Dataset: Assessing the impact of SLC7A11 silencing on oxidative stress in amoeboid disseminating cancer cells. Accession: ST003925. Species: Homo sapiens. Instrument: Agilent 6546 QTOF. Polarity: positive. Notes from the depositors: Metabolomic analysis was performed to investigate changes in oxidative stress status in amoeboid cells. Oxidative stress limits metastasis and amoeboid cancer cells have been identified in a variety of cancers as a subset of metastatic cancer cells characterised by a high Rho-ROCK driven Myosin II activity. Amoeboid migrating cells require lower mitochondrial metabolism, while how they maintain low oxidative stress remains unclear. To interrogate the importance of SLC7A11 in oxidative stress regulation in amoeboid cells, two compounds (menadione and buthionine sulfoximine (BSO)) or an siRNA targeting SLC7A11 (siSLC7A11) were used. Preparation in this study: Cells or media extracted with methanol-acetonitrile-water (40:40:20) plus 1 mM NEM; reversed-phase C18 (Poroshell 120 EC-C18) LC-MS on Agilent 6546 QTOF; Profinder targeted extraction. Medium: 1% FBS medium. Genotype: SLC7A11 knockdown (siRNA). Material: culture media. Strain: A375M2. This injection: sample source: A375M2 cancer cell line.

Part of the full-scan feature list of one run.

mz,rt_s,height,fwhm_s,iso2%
218.091,416,6.9e3,7,-
121.064,417,4.5e4,6,-
107.048,417,4.0e4,5,-
164.080,417,3.8e4,7,-
105.044,417,3.5e4,6,-
118.064,417,3.2e4,6,-
230.048,417,2.6e4,7,-
103.053,417,2.6e4,6,-
395.989,417,2.3e4,6,-
108.055,417,2.2e4,7,-
137.058,417,2.2e4,6,-
139.049,417,1.7e4,7,-
263.112,417,1.4e4,8,-
138.101,417,1.4e4,5,-
260.195,417,1.3e4,7,-
296.019,417,1.3e4,6,-
117.056,417,1.2e4,6,-
401.099,417,1.0e4,4,-
471.075,417,8.9e3,5,-
471.981,417,8.8e3,6,-
226.043,417,8.7e3,5,-
108.080,417,7.9e3,6,-
417.971,417,7.6e3,5,-
532.191,417,7.0e3,4,-
220.027,417,6.6e3,5,-
493.962,417,6.5e3,6,-
351.120,418,3.0e4,5,-
204.062,418,2.3e4,5,-
238.117,418,1.6e4,9,-
482.214,418,1.6e4,5,-
330.200,418,1.0e4,6,-
121.039,418,8.5e3,8,-
466.237,418,7.1e3,5,-
335.143,418,6.2e3,4,-
323.130,419,3.4e4,6,-
208.066,419,2.9e4,6,-
102.036,419,2.1e4,6,-
328.098,419,1.8e4,5,-
105.058,419,7.0e3,5,-
154.083,419,6.7e3,20,-
152.081,420,2.7e4,6,-
449.161,420,1.9e4,5,-
285.164,420,1.8e4,11,-
416.258,420,1.6e4,9,24
427.180,420,1.5e4,6,-
170.047,420,1.3e4,23,-
357.185,420,8.8e3,5,-
499.085,420,8.7e3,19,-
463.116,420,8.1e3,11,-
477.104,420,8.1e3,12,-
286.167,420,7.4e3,10,-
170.091,421,4.4e4,5,-
310.075,421,3.9e4,7,-
254.111,421,2.0e4,6,-
174.122,421,1.8e4,6,-
249.053,421,1.1e4,6,-
152.030,421,1.0e4,6,-
330.033,421,1.0e4,22,-
463.143,421,8.5e3,7,-
108.043,421,8.4e3,10,-
296.123,421,8.2e3,8,-
484.124,421,7.5e3,6,-
277.090,421,6.4e3,6,-
441.162,422,4.2e4,6,-
486.031,422,3.9e4,7,-
143.080,422,3.9e4,7,-
581.184,422,3.4e4,5,-
587.199,422,3.2e4,5,9
304.148,422,2.8e4,5,-
276.094,422,2.7e4,6,-
220.068,422,2.3e4,5,-
182.044,422,2.1e4,6,-
355.141,422,2.1e4,5,-
229.153,422,2.0e4,18,-
241.153,422,2.0e4,17,-
492.047,422,1.8e4,6,-
603.166,422,1.7e4,5,-
249.083,422,1.6e4,8,-
514.028,422,1.1e4,6,-
136.038,422,1.1e4,6,-
609.182,422,1.1e4,5,-
311.151,422,9.7e3,6,-
529.995,422,9.7e3,7,-
124.036,422,9.3e3,8,-
470.056,422,8.9e3,7,-
683.974,422,8.5e3,7,-
425.185,422,8.4e3,6,-
757.146,422,8.2e3,5,-
779.126,422,8.2e3,5,-
167.080,422,8.0e3,6,-
705.957,422,7.8e3,7,-
785.144,422,7.6e3,4,-
661.994,422,7.5e3,7,-
139.061,422,6.9e3,10,-
102.054,422,6.6e3,7,-
453.315,422,6.6e3,7,-
112.038,422,6.6e3,7,-
151.047,422,6.5e3,7,-
801.106,422,6.5e3,4,-
880.295,422,6.4e3,4,-
